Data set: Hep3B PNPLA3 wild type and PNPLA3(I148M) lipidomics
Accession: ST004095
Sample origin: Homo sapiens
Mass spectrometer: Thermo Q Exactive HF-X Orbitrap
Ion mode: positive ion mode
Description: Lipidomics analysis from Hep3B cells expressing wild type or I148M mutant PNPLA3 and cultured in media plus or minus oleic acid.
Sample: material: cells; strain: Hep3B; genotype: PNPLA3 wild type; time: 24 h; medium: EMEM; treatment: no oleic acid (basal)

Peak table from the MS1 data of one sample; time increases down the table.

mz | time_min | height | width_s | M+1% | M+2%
771.6379 | 15.70 | 4.9e5 | 7 | - | -
832.6626 | 15.71 | 5.7e6 | 5 | 55 | 16
576.5710 | 15.71 | 5.3e6 | 6 | 37 | 10
594.5815 | 15.71 | 4.6e6 | 6 | 46 | 10
822.6354 | 15.71 | 1.5e6 | 22 | 52 | -
608.5975 | 15.71 | 7.3e5 | 5 | 53 | 98
616.5635 | 15.73 | 4.8e6 | 6 | 46 | -
687.6591 | 15.73 | 2.2e6 | 11 | - | -
638.6196 | 15.73 | 1.4e6 | 6 | 41 | -
729.6904 | 15.73 | 7.0e5 | 10 | - | -
798.5988 | 15.74 | 5.6e5 | 8 | - | -
730.6888 | 15.74 | 5.5e5 | 9 | - | -
971.6397 | 15.76 | 6.2e5 | 10 | 49 | -
916.6771 | 15.77 | 8.9e5 | 14 | - | -
821.6502 | 15.79 | 8.0e5 | 21 | - | -
819.6930 | 15.79 | 6.8e5 | 9 | - | -
897.6354 | 15.79 | 5.8e5 | 13 | - | -
836.1688 | 15.79 | 4.8e5 | 6 | - | -
748.6210 | 15.80 | 2.6e6 | 22 | 46 | -
939.8472 | 15.80 | 1.8e6 | 7 | 49 | 26
903.6529 | 15.80 | 1.0e6 | 9 | 53 | -
800.6160 | 15.82 | 2.2e6 | 23 | 55 | -
775.6409 | 15.82 | 6.0e5 | 20 | - | -
647.5008 | 15.82 | 4.9e5 | 12 | - | -
796.5835 | 15.85 | 6.9e5 | 7 | 53 | -
633.5797 | 15.85 | 6.0e5 | 9 | - | -
848.6154 | 15.86 | 3.0e6 | 6 | 70 | -
806.9370 | 15.86 | 9.1e5 | 6 | 50 | -
584.5760 | 15.86 | 7.3e5 | 5 | 48 | -
1355.8777 | 15.86 | 6.6e5 | 5 | 68 | -
1144.7697 | 15.86 | 5.5e5 | 7 | 74 | -
664.6350 | 15.88 | 3.5e6 | 7 | 26 | -
1122.7863 | 15.88 | 3.2e6 | 7 | 66 | 32
658.5517 | 15.88 | 1.7e6 | 7 | 42 | 18
774.6380 | 15.88 | 1.2e6 | 27 | - | -
657.5434 | 15.88 | 1.0e6 | 7 | - | -
652.5877 | 15.88 | 1.0e6 | 6 | 44 | -
1262.1699 | 15.88 | 8.5e5 | 5 | 91 | 46
1225.1014 | 15.88 | 8.3e5 | 5 | 98 | 43
820.5171 | 15.88 | 7.6e5 | 8 | 58 | -
703.6541 | 15.88 | 6.7e5 | 117 | - | -
1139.8123 | 15.88 | 6.6e5 | 7 | 76 | -
1289.1271 | 15.88 | 5.4e5 | 4 | 88 | -
214.4065 | 15.88 | 5.4e5 | 20 | - | -
1251.1169 | 15.88 | 5.3e5 | 7 | 81 | -
664.5871 | 15.89 | 3.2e6 | 5 | - | -
669.5428 | 15.89 | 2.7e6 | 6 | 42 | 15
748.5840 | 15.89 | 1.6e6 | 9 | 55 | -
605.5113 | 15.89 | 1.4e6 | 7 | 47 | -
685.5165 | 15.89 | 1.1e6 | 6 | 39 | -
600.5561 | 15.89 | 9.7e5 | 5 | 34 | -
327.2890 | 15.89 | 6.1e5 | 7 | - | -
621.4858 | 15.89 | 5.5e5 | 5 | - | -
626.6060 | 15.89 | 5.0e5 | 6 | - | -
806.6477 | 15.91 | 6.8e6 | 6 | 58 | 16
766.6551 | 15.91 | 6.6e6 | 6 | 50 | 14
690.6028 | 15.91 | 1.1e6 | 6 | - | -
626.5714 | 15.91 | 8.7e5 | 12 | - | -
695.5583 | 15.91 | 7.1e5 | 7 | 52 | -
631.5268 | 15.94 | 1.5e6 | 12 | 43 | -
716.6210 | 15.95 | 6.3e5 | 7 | - | -
826.6621 | 15.95 | 5.1e5 | 20 | - | -
721.5774 | 15.95 | 5.0e5 | 5 | - | -
850.6307 | 15.97 | 6.8e6 | 7 | 61 | 20
246.1011 | 16.00 | 1.2e6 | 401 | - | -
876.6457 | 16.01 | 5.5e5 | 8 | - | -
877.6421 | 16.01 | 5.5e5 | 14 | - | -
824.6524 | 16.03 | 3.6e6 | 20 | 55 | -
819.6540 | 16.03 | 7.3e5 | 23 | - | -
806.6053 | 16.06 | 8.5e5 | 7 | 38 | -
921.6412 | 16.06 | 6.5e5 | 11 | - | -
920.6369 | 16.10 | 9.6e5 | 12 | - | -
615.5797 | 16.11 | 1.3e6 | 10 | - | -
1339.8822 | 16.13 | 5.5e6 | 6 | 71 | 29
1356.9086 | 16.13 | 2.7e6 | 6 | 74 | 35
678.6505 | 16.13 | 2.1e6 | 6 | 33 | -
839.6998 | 16.13 | 2.1e6 | 19 | 60 | -
1361.8640 | 16.13 | 1.9e6 | 5 | 73 | 32
850.6686 | 16.13 | 1.9e6 | 19 | 49 | 19
1006.8595 | 16.13 | 8.6e5 | 39 | - | -
787.7537 | 16.13 | 7.5e5 | 20 | - | -
787.5832 | 16.13 | 5.7e5 | 19 | - | -
634.6130 | 16.14 | 6.7e6 | 6 | 43 | 10
842.6628 | 16.14 | 6.0e6 | 23 | 50 | 17
616.6033 | 16.14 | 5.9e6 | 6 | 45 | 10
593.5976 | 16.14 | 5.1e6 | 11 | 39 | 10
892.6785 | 16.14 | 2.9e6 | 15 | 55 | 19
672.5679 | 16.14 | 8.0e5 | 7 | 38 | -
960.7349 | 16.14 | 4.8e5 | 7 | 64 | -
794.1690 | 16.14 | 4.8e5 | 12 | 114 | -
838.6295 | 16.16 | 1.3e6 | 24 | 45 | -
812.6150 | 16.16 | 1.0e6 | 25 | 68 | -
794.6055 | 16.16 | 6.5e5 | 6 | 71 | -
832.6633 | 16.17 | 4.5e6 | 5 | 45 | 18
1152.7979 | 16.17 | 2.7e6 | 6 | 78 | 30
792.6717 | 16.17 | 2.4e6 | 5 | 63 | 23
630.6178 | 16.17 | 1.1e6 | 5 | 43 | -
846.5961 | 16.17 | 1.0e6 | 5 | 60 | -
648.6279 | 16.17 | 7.1e5 | 5 | 44 | -
598.5917 | 16.17 | 4.9e5 | 7 | - | -
716.6197 | 16.19 | 7.3e5 | 5 | - | -
1162.8179 | 16.20 | 7.1e5 | 6 | 66 | 31
695.5578 | 16.22 | 8.1e5 | 6 | 42 | -
690.6031 | 16.22 | 7.8e5 | 7 | - | -
664.5872 | 16.25 | 7.4e5 | 5 | - | -
669.5424 | 16.26 | 9.5e5 | 5 | 42 | -
811.6632 | 16.26 | 5.3e5 | 25 | 27 | -
794.6408 | 16.28 | 5.1e5 | 29 | 54 | -
766.6550 | 16.32 | 1.6e6 | 11 | 70 | 24
771.6094 | 16.32 | 9.2e5 | 11 | 59 | -
630.5791 | 16.33 | 2.9e6 | 7 | 44 | 9
590.5867 | 16.33 | 2.5e6 | 9 | 44 | 12
608.5973 | 16.33 | 2.4e6 | 10 | 52 | 14
740.6388 | 16.33 | 1.5e6 | 11 | 53 | -
896.6371 | 16.33 | 1.2e6 | 17 | 76 | -
868.6772 | 16.33 | 1.2e6 | 22 | - | -
1008.2891 | 16.33 | 8.6e5 | 6 | 91 | 58
682.6110 | 16.33 | 8.6e5 | 5 | - | -
660.6289 | 16.33 | 8.2e5 | 6 | 49 | -
652.6343 | 16.33 | 7.0e5 | 5 | 40 | -
642.6191 | 16.33 | 6.9e5 | 5 | 53 | -
810.6846 | 16.33 | 5.4e5 | 4 | - | -
820.5168 | 16.33 | 5.3e5 | 11 | 57 | -
824.6968 | 16.33 | 4.8e5 | 6 | 56 | -
800.6159 | 16.35 | 1.5e6 | 7 | 53 | -
745.5990 | 16.35 | 1.2e6 | 9 | 58 | 14
508.5450 | 16.35 | 9.8e5 | 6 | 31 | -
1007.2884 | 16.35 | 8.1e5 | 6 | - | -
707.4908 | 16.35 | 7.8e5 | 75 | - | -
806.9381 | 16.35 | 5.3e5 | 14 | - | -
866.6627 | 16.38 | 1.2e6 | 19 | 60 | -
572.5764 | 16.38 | 6.8e5 | 6 | 34 | -
716.6193 | 16.39 | 6.6e5 | 5 | - | -
939.8481 | 16.41 | 3.9e6 | 7 | 68 | 22
990.7443 | 16.41 | 7.2e5 | 8 | 56 | -
721.5767 | 16.41 | 6.9e5 | 5 | 43 | -
922.6537 | 16.41 | 5.2e5 | 19 | 51 | -
846.6217 | 16.42 | 2.5e6 | 17 | - | -
956.8751 | 16.42 | 6.8e5 | 8 | 81 | -
852.6418 | 16.42 | 5.2e5 | 13 | - | -
919.8797 | 16.44 | 6.0e5 | 8 | 64 | -
869.6815 | 16.44 | 5.7e5 | 23 | - | -
367.3204 | 16.45 | 2.5e6 | 7 | 28 | -
1268.0951 | 16.45 | 2.2e6 | 12 | 86 | 39
1294.1106 | 16.45 | 1.5e6 | 4 | 86 | 47
671.5582 | 16.47 | 5.7e6 | 6 | 48 | 11
1153.8292 | 16.47 | 5.1e6 | 5 | 64 | 28
1158.7846 | 16.47 | 3.4e6 | 5 | 69 | 25
632.6336 | 16.47 | 1.3e6 | 5 | 50 | -
1321.1323 | 16.47 | 5.0e5 | 4 | - | -
687.5331 | 16.48 | 2.2e6 | 5 | - | -
631.5650 | 16.48 | 1.4e6 | 5 | 38 | -
847.6248 | 16.48 | 1.3e6 | 19 | 37 | -
1118.7926 | 16.48 | 1.3e6 | 5 | 74 | -
832.6211 | 16.48 | 1.3e6 | 6 | 60 | -
814.6404 | 16.48 | 5.8e5 | 9 | 33 | -
650.6420 | 16.48 | 5.5e5 | 5 | - | -
648.6278 | 16.50 | 1.4e6 | 6 | 46 | -
790.6861 | 16.51 | 2.5e6 | 13 | 28 | -
630.6182 | 16.51 | 1.2e6 | 5 | 44 | -
678.6499 | 16.51 | 7.2e5 | 7 | - | -
313.2734 | 16.53 | 6.2e6 | 5 | 20 | -
616.6024 | 16.53 | 6.1e6 | 5 | 48 | 23
827.6999 | 16.53 | 5.4e6 | 13 | 54 | -
780.6707 | 16.53 | 2.6e6 | 6 | 51 | 16
656.5950 | 16.53 | 2.4e6 | 6 | - | -
1232.0382 | 16.53 | 8.6e5 | 5 | 83 | 47
1253.1329 | 16.53 | 7.1e5 | 4 | 83 | 55
1242.0805 | 16.54 | 6.2e6 | 5 | 84 | 38
635.5008 | 16.54 | 4.8e6 | 6 | 43 | 13
339.2891 | 16.54 | 4.1e6 | 6 | 21 | -
830.7067 | 16.54 | 2.5e6 | 5 | 48 | 16
1211.1096 | 16.54 | 1.9e6 | 4 | 81 | 40
820.6620 | 16.54 | 1.9e6 | 9 | 55 | 15
1237.1247 | 16.54 | 1.4e6 | 4 | 80 | 50
965.8633 | 16.54 | 6.7e5 | 8 | 89 | -
1258.0543 | 16.54 | 5.8e5 | 5 | 79 | -
275.2773 | 16.54 | 5.7e5 | 265 | - | -
668.6549 | 16.54 | 5.6e5 | 5 | - | -
605.5499 | 16.56 | 4.0e6 | 5 | 44 | 12
661.5165 | 16.56 | 3.4e6 | 6 | 44 | 16
851.6731 | 16.56 | 8.9e5 | 23 | - | -
1293.8785 | 16.56 | 5.0e5 | 5 | 71 | -
826.6304 | 16.62 | 1.2e6 | 6 | 50 | -
758.6060 | 16.63 | 1.0e6 | 8 | 44 | -
580.6025 | 16.66 | 2.7e6 | 5 | 46 | -
602.5845 | 16.66 | 5.1e5 | 5 | - | -
684.6510 | 16.67 | 7.2e5 | 6 | - | -
830.6620 | 16.67 | 5.7e5 | 32 | - | -
686.5849 | 16.69 | 2.8e6 | 6 | 52 | 14
850.6301 | 16.69 | 1.2e6 | 6 | 62 | -
676.6716 | 16.69 | 7.7e5 | 5 | 40 | -
654.6114 | 16.69 | 7.5e5 | 5 | 54 | -
622.6131 | 16.69 | 5.3e5 | 6 | - | -
974.7499 | 16.71 | 3.1e6 | 5 | 67 | 24
1318.2328 | 16.71 | 2.8e6 | 5 | 84 | 42
612.6076 | 16.71 | 1.5e6 | 5 | 46 | -
1296.2506 | 16.71 | 6.0e5 | 5 | 108 | -
902.8169 | 16.72 | 5.8e6 | 4 | 69 | -
876.8005 | 16.72 | 5.2e6 | 4 | 69 | -
